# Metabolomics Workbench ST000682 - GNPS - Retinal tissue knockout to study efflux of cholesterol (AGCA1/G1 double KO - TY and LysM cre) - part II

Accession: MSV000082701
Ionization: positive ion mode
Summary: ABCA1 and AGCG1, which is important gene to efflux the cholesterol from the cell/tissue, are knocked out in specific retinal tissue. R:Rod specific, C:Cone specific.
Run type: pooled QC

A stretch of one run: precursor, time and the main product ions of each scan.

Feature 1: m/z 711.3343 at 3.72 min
59.0625  92
397.2912  23
407.1451  68
447.2877  97
464.3252  41
464.3777  55
675.2660  999
675.3886  30
675.4631  120
711.3375  639

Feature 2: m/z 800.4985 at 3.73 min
59.0629  43
149.0232  89
150.0258  31
167.0354  37
279.1626  20
391.2873  134
392.2874  189
393.2899  140
407.1432  39
413.2654  31
447.2857  50
464.3711  24
675.2708  610
675.3610  36
675.4366  47
675.4697  24
675.5317  39
711.3389  999
711.4140  145
711.5496  51
711.6164  25
800.5007  391

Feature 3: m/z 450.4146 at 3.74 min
59.0631  999
60.0649  119
60.0829  80
133.0870  23
149.0226  30
151.0956  77
347.3173  214
433.3815  42

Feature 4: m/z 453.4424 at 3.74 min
59.0629  134
151.0970  113
347.3177  530
391.2857  32
433.1415  22
433.3889  145
435.3841  22
450.2438  27
450.3447  999
450.4117  91
450.4313  97
453.4393  51

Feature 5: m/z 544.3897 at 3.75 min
154.1201  85
239.1484  49
283.1769  331
347.3160  402
413.2659  95
433.3763  79
433.4068  122
450.3508  999
450.4057  79
450.4272  123
451.3694  153
451.4120  101
453.2686  47
453.2938  61
453.3157  49
453.3599  151
453.4377  157
468.2607  63
468.3135  133
468.3950  780
468.4438  66
544.3967  303

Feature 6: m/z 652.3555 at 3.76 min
261.1171  56
266.1711  133
283.1779  124
347.3152  155
413.2761  47
433.3914  74
450.3456  438
450.3773  51
450.4133  143
451.3606  51
451.4011  49
453.3044  53
453.4334  71
468.3145  89
468.3923  283
523.1940  95
544.1475  102
544.3320  104
544.3906  369
544.4370  280
579.2770  125
635.3280  999

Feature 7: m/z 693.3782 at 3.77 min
59.0621  47
261.1098  55
301.1404  110
302.1452  147
303.1497  92
358.3135  81
413.2669  198
414.2710  366
415.2739  298
450.3404  130
468.3288  65
523.2025  137
544.3153  62
544.3887  177
579.2554  62
579.2759  108
635.3246  999
652.3044  46
652.3696  185
652.4044  92
652.4453  159
652.4883  136

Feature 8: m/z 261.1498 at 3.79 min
59.0616  134
98.9762  449
137.0333  172
137.0934  127
139.9995  283
141.0016  226
145.0980  131
154.0970  142
158.0146  260
159.0117  137
177.0075  203
178.0406  276
179.1674  233
180.1066  117
195.0126  213
196.0201  190
196.1483  122
196.9164  214
201.0655  108
221.1376  825
238.1570  999
238.1848  134

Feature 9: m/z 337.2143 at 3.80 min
59.0630  999
261.1214  61
279.0894  25
302.2916  30
320.3043  156
337.2124  158

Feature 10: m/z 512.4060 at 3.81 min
133.0655  46
133.0865  107
163.0743  554
177.0901  233
187.1511  40
301.1429  178
302.2935  47
320.3049  203
327.1992  286
337.2177  168
337.3286  422
343.1526  144
360.1716  39
360.2130  110
360.3210  999
360.3680  77
361.2264  43
459.4225  44
495.2486  41
495.3914  75
495.4159  57
512.4116  705

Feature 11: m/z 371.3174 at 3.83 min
59.0632  300
129.0550  137
147.0689  78
149.0225  336
240.2243  66
259.1820  46
266.2541  39
274.9734  47
292.9941  118
293.1995  61
301.2867  174
310.3114  317
319.2965  322
336.1212  83
336.1367  44
336.2379  109
336.3250  896
341.0920  399
354.3434  90
358.3070  999
358.3701  991
371.3147  96

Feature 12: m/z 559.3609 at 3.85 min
59.0629  88
159.0656  234
245.1380  69
310.3114  62
313.2740  178
336.3260  95
341.0969  63
358.3068  152
358.3711  65
363.1738  102
381.2946  307
395.3904  127
419.2292  114
441.3245  107
475.3004  102
475.3257  78
483.3684  572
492.3590  103
492.4067  334
518.3730  244
518.4079  110
559.3593  999

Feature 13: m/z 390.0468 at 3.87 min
57.0722  130
57.0770  112
59.0645  464
88.1127  370
88.1235  92
111.0969  104
119.0837  54
123.0820  273
141.0875  58
145.1041  59
149.0242  932
149.0460  60
167.0323  191
201.1467  140
223.0628  515
297.2820  467
307.1353  173
349.0725  184
355.2983  464
355.3462  557
373.2463  999
373.3275  333

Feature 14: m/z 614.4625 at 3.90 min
133.0648  30
177.0907  344
301.1367  34
327.1846  51
335.1247  32
336.1262  55
341.1942  33
385.2943  231
393.3708  28
402.3230  724
402.4090  27
411.2361  50
411.2705  75
411.3001  62
411.3400  87
411.3786  64
411.4113  27
415.2321  38
439.3426  58
467.3754  57
597.4599  40
614.4677  999

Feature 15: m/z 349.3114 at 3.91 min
149.0233  999
152.0649  29
167.0304  38
174.9906  50
191.0721  25
205.0892  54
221.1205  41
279.1557  33
279.1711  70
311.2862  35
311.3125  93
327.0095  26
327.0808  196
327.1820  118
327.2382  26
327.2601  25
327.2987  26
349.3070  71

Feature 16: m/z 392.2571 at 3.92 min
71.0869  25
149.0231  999
150.0264  288
167.0338  115
168.0370  48
279.1597  32
280.1617  48

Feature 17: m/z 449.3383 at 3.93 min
59.0630  999
149.0232  808
150.0266  419
167.0333  81
168.0368  39
279.1581  31
280.1648  57
391.2831  51
392.2906  286
449.3360  371

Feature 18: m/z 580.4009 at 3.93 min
119.0841  107
149.0239  642
150.0263  269
167.0339  121
168.0335  37
279.1608  64
280.1610  85
301.1357  126
302.1412  144
391.2764  88
391.2987  45
392.2875  465
449.3399  999
563.3765  48

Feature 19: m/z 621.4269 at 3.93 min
59.0630  54
149.0226  227
150.0271  94
167.0313  25
168.0416  28
279.1554  54
280.1573  37
301.1422  203
302.1477  223
391.2839  99
392.2889  297
399.3105  31
429.2917  52
449.3380  999
563.3564  28
563.3900  105
580.2539  23
580.3334  26
580.4017  62
580.4527  57

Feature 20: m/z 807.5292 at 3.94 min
219.1736  28
223.0660  39
285.0126  33
299.0627  36
301.1427  30
355.0708  157
359.0322  38
371.1037  180
373.0900  20
413.2664  999
429.0907  32
445.1220  57
449.3369  54
611.1721  22
628.1989  153
803.5475  227

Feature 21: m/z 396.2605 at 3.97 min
59.0621  624
101.0593  82
118.1253  33
159.0621  33
173.1282  45
267.2719  66
301.1333  71
307.2155  51
312.3261  999
324.2036  65
324.2338  93
324.3256  581
351.2425  48
369.3372  466
370.3277  31
370.3449  81
379.2442  33
387.1989  174
387.2398  428
387.2834  43
387.3447  224
396.2584  354

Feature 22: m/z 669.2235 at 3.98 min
59.0618  199
219.1739  999
279.0898  49
301.1383  36
312.3244  284
324.3247  162
324.3405  66
369.3377  197
370.3346  44
379.2295  81
387.1958  49
387.2309  163
387.2863  54
387.3232  46
391.3202  35
396.2100  42
396.2296  50
396.2574  422
396.3366  98
396.3860  86
396.4077  43
596.3754  144

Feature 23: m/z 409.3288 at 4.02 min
149.0232  999
150.0270  531
167.0325  126
168.0371  86
195.1269  35
279.1573  49
280.1624  83
303.3042  39
321.3145  78
324.3257  40
325.3284  49
338.2268  93
338.3427  726
369.2210  34
369.2559  35
369.2951  51
369.3420  93
369.3885  50
391.3543  47
392.2894  400
392.3322  44
409.3291  961

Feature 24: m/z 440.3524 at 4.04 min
256.2629  118
303.2886  140
309.2262  39
326.3400  999
423.3157  23
440.3495  90

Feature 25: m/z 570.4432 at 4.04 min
133.0634  41
177.0906  387
198.9919  34
256.2620  90
303.2877  367
309.2276  83
326.3411  999
371.1980  34
405.3721  55
423.3023  25
423.3337  64
423.3802  33
440.2669  66
440.2911  111
440.3085  29
440.3267  31
440.3481  196
440.3895  21
440.4796  43
440.4893  30
535.4511  30
570.4373  486

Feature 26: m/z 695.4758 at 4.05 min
177.0896  502
219.1731  999
242.1107  79
256.2645  67
303.2904  388
309.2274  59
326.3420  723
371.2108  89
405.3860  53
423.2690  38
423.3839  113
440.2744  54
440.3100  109
440.3531  110
440.4797  50
460.2893  38
570.3351  38
570.3776  210
570.4384  853
580.5314  271
678.4516  297
695.4697  423

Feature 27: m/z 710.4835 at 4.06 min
59.0632  59
219.1742  259
303.2922  73
326.3374  130
371.2171  57
399.2427  43
440.3299  48
440.3723  41
482.2614  61
570.4377  206
580.5403  237
622.3782  51
659.2938  79
678.4590  173
695.3654  199
695.4520  116
695.4846  147
695.5455  50
700.4296  999
700.5037  69
700.5475  240
710.4844  288

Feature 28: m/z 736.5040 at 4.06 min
219.1738  174
326.3396  178
511.4006  70
570.3961  196
570.4610  184
580.5459  215
622.4058  74
659.2890  123
678.4430  264
693.3796  68
695.3292  113
695.4688  275
695.5155  142
695.5715  115
700.4277  999
700.5211  111
700.5549  284
700.5805  109
710.3873  93
710.4081  91
710.4863  791
710.5496  205

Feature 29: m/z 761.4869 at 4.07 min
179.1058  42
219.1737  795
688.3879  35
744.4563  103
761.4845  999

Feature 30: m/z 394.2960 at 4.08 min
57.0730  23
58.0756  25
59.0618  21
71.0873  35
116.1414  18
133.0862  58
149.0229  281
150.0253  383
151.0276  484
152.0315  146
167.0314  19
168.0350  76
169.0386  61
170.0373  23
177.1104  15
195.1225  202
267.1662  23
281.1624  23
282.1650  15
377.2699  27
377.3266  115
394.2967  999

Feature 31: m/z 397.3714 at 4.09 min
59.0626  147
109.1011  44
119.0844  34
149.0215  117
150.0254  171
151.0270  189
152.0303  53
167.0333  33
168.0366  29
169.0389  46
173.0418  108
191.0508  27
195.1219  111
281.1792  44
285.1674  43
338.3422  59
377.3297  140
379.3551  30
394.2448  60
394.3020  999
394.3456  68
394.3686  55

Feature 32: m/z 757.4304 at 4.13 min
59.0620  62
189.1117  17
203.1268  27
227.1248  37
259.1537  107
313.2726  230
327.2901  32
414.2710  16
465.3758  17
483.3747  16
497.3843  737
515.4017  44
532.2854  57
532.3183  16
532.3690  99
532.4179  226
757.4305  999

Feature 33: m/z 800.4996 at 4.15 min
149.0225  25
391.2835  44
392.2890  82
393.2904  50
757.4229  30
766.4275  854
782.4151  999
800.4984  165

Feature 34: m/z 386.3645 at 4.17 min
123.1151  54
129.0506  120
133.0630  47
137.1338  44
147.0643  475
241.1782  264
259.1869  251
259.1992  176
292.9935  56
304.3058  113
322.3234  117
339.2016  40
339.2729  85
339.3470  474
351.3690  51
354.3597  56
355.2277  72
355.3275  72
369.3398  115
371.1912  63
371.2551  52
371.3136  999

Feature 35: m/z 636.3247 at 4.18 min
241.1786  46
259.1891  123
339.3409  35
371.3146  582
388.3393  23
458.4163  53
589.2838  57
619.2939  999

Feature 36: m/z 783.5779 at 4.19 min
163.1115  34
219.1739  783
393.2970  97
413.2682  45
672.3994  35
728.4664  148
745.4913  999
783.5711  40

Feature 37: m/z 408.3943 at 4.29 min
57.0723  22
71.0869  29
149.0225  999
167.0329  150
195.1224  23
279.1581  70
284.2946  22
309.2274  40
326.3422  404
391.2842  285
400.3815  121

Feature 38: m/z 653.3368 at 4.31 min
59.0633  22
174.1477  37
184.0734  385
297.2762  38
313.1225  22
326.3424  105
353.1969  19
369.1776  27
383.1932  28
391.1041  58
391.2867  130
400.3839  45
413.3554  19
419.3446  23
430.2508  42
430.3906  402
447.1700  146
647.3717  33
647.3961  34
647.4410  57
647.5126  694
653.3397  999

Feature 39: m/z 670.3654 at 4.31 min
184.0722  42
353.1803  22
369.1863  22
383.2010  22
391.1065  50
391.2904  23
430.3906  121
447.1682  206
647.4438  20
647.4695  21
647.5135  182
653.3388  999

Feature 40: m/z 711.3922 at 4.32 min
59.0629  38
353.1924  27
391.1000  33
430.3935  65
447.1716  229
647.5214  91
653.3355  999
653.4938  24
670.3557  35
670.4877  146
670.5464  21
711.3951  356

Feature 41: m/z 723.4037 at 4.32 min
59.0633  73
219.1706  27
391.1010  24
401.2226  21
430.3734  27
430.3976  69
447.1685  191
597.2876  27
647.5126  149
653.3403  999
653.4201  25
653.4502  27
670.4075  21
670.4921  138
711.1472  28
711.3961  840
711.5383  79
723.4037  404

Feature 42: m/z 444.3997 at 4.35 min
59.0624  110
135.0818  87
156.1375  63
174.1450  129
191.1435  72
193.1211  115
239.2410  123
247.2009  70
287.1620  190
311.2939  140
343.2178  95
343.2354  110
350.3427  830
399.3383  153
405.3015  290
405.3300  70
405.3639  134
409.3772  69
416.2619  103
416.3110  134
427.3779  177
444.4034  999

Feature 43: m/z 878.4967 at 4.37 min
239.2344  19
343.2243  24
350.3463  65
383.2576  19
405.3006  36
416.2132  19
416.2782  25
416.3232  20
427.3749  33
444.4056  201
577.3949  74
594.2556  18
594.3602  22
594.4288  44
594.4653  170
693.4883  879
878.4994  999

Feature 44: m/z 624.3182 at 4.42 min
128.9560  27
223.0534  91
234.1258  23
241.0626  32
257.1935  41
265.0977  42
271.2086  22
286.1645  20
301.1408  100
321.1707  48
335.1694  55
439.1172  75
495.1779  143
509.1839  61
551.2167  38
551.2358  63
607.3068  999
624.3202  175

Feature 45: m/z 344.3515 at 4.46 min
135.1159  25
149.1317  47
163.1463  33
296.3319  48
303.3044  197
321.3161  221
327.0741  49
338.3418  999
344.3499  509

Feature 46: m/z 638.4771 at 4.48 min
301.1410  773
321.0294  26
338.3418  47
360.3246  423
377.0916  35
394.2984  72
396.3948  51
436.3089  126
621.3120  999
638.4759  99

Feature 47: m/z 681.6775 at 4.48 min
301.1418  407
321.0300  21
344.3501  808
360.3243  90
377.0964  37
436.3110  24
621.3101  999
638.3361  203
638.4761  63
681.6864  207

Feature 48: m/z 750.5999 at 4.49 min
301.1404  74
344.3490  553
360.3248  42
413.2654  999
621.3084  303
638.3406  60
638.4734  25
681.6838  161
750.5992  161

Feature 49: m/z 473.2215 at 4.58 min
147.0205  130
147.1172  45
165.0311  84
210.9922  41
229.0028  63
305.0347  65
361.0979  143
361.1942  44
417.1600  999
451.3777  24
473.2231  509

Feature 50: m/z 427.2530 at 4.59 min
88.1143  190
133.1432  68
149.0186  120
164.9859  76
197.0087  75
229.0065  211
271.2129  243
279.1212  138
297.0697  61
335.1246  585
335.1784  361
335.2079  86
335.2628  86
371.2493  91
379.3427  92
410.4213  120
411.2404  96
411.2859  407
411.3398  120
411.3641  228
411.3838  678
427.2536  999

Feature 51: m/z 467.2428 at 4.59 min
59.0635  63
197.0107  106
213.0087  165
214.9811  102
229.0031  240
232.9928  125
243.1741  89
247.0187  88
248.9908  75
265.0761  62
271.2076  88
335.1238  225
335.1651  114
335.1848  46
335.2499  69
393.3912  94
411.2563  77
411.3822  484
427.2493  664
427.2697  306
427.3275  137
467.2483  999

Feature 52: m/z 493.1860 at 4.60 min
102.1262  85
149.0178  43
159.0853  40
203.1280  45
213.0073  95
223.0514  164
229.0014  68
232.9925  102
243.1691  49
247.0101  113
297.0648  88
335.1260  127
335.1802  218
411.3784  187
420.2301  65
427.2486  409
427.2685  166
427.3067  41
427.3716  41
467.2465  999
467.3219  51
476.3154  65

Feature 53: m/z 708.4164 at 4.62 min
88.1131  135
679.3668  129
706.1578  14
708.4167  999

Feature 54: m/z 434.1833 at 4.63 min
147.1160  57
149.0226  506
167.0301  37
229.0034  51
275.1615  70
279.1146  30
293.1791  67
305.0351  23
417.1591  999
419.1618  73
419.3128  381
434.1869  26

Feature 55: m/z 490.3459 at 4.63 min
147.1154  71
149.0221  147
215.1482  26
223.0479  27
229.0005  26
275.1650  46
293.1722  41
361.1035  23
361.1909  68
415.8494  26
417.1584  999
417.2645  74
419.1599  65
419.3166  209
473.3144  134

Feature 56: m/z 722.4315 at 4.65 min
102.1279  190
223.0513  53
271.2050  41
279.1140  61
335.1772  47
397.0619  42
433.1548  46
453.1232  155
509.1862  333
565.2473  125
621.3109  997
722.4249  999

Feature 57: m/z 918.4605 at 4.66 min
207.9976  50
503.1873  119
621.3105  37
622.3122  47
623.3170  54
640.3446  27
695.5006  46
717.4852  225
722.4290  24
815.4640  51
831.4288  46
902.4967  999
918.4630  220

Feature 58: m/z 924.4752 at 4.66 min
503.1857  352
621.3119  58
622.3146  125
623.3143  139
639.3353  30
640.3467  43
647.5087  39
695.5105  49
717.4849  157
815.4639  37
831.4297  139
837.4419  96
902.4965  999
918.4593  547
924.4691  496

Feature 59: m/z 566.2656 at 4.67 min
223.0528  321
224.0560  57
241.0641  47
272.2104  25
279.1158  87
280.1192  41
297.1279  26
336.1798  35
397.0614  67
453.1238  248
454.1284  85
509.1879  999
510.1907  451

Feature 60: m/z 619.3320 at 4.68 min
216.1473  23
223.0534  176
224.0578  84
241.0636  38
272.2107  33
279.1171  84
280.1160  58
297.1241  27
335.1792  26
336.1865  45
397.0626  57
398.0655  22
453.1249  185
454.1284  153
509.1854  747
510.1903  613
566.2512  999

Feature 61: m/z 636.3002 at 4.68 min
223.0538  152
224.0556  56
241.0624  41
279.1154  64
280.1238  60
335.1777  62
336.1815  33
397.0564  47
398.0720  24
453.1218  156
454.1255  121
509.1874  774
510.1894  539
566.2518  999
569.2805  22
619.2743  22
619.3044  28

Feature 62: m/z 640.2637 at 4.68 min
223.0523  45
224.0552  36
271.2061  30
272.2091  42
279.1145  43
280.1184  50
281.1213  30
335.1779  44
336.1815  70
337.1834  56
453.1241  30
454.1270  84
455.1297  95
509.1860  59
510.1893  250
511.1919  349
566.2524  156
567.2544  391
621.3354  27
622.3152  116
623.3171  999
624.9528  38

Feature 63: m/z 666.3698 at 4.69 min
223.0510  34
271.2043  25
279.1113  33
280.1204  37
336.1814  25
337.1816  30
398.0661  26
399.0630  23
453.1165  40
454.1258  113
455.1320  158
509.1858  97
510.1905  268
511.1938  519
565.2528  23
566.2541  50
567.2570  242
621.3083  457
622.3252  27
623.3165  769
659.2662  974
666.3669  999
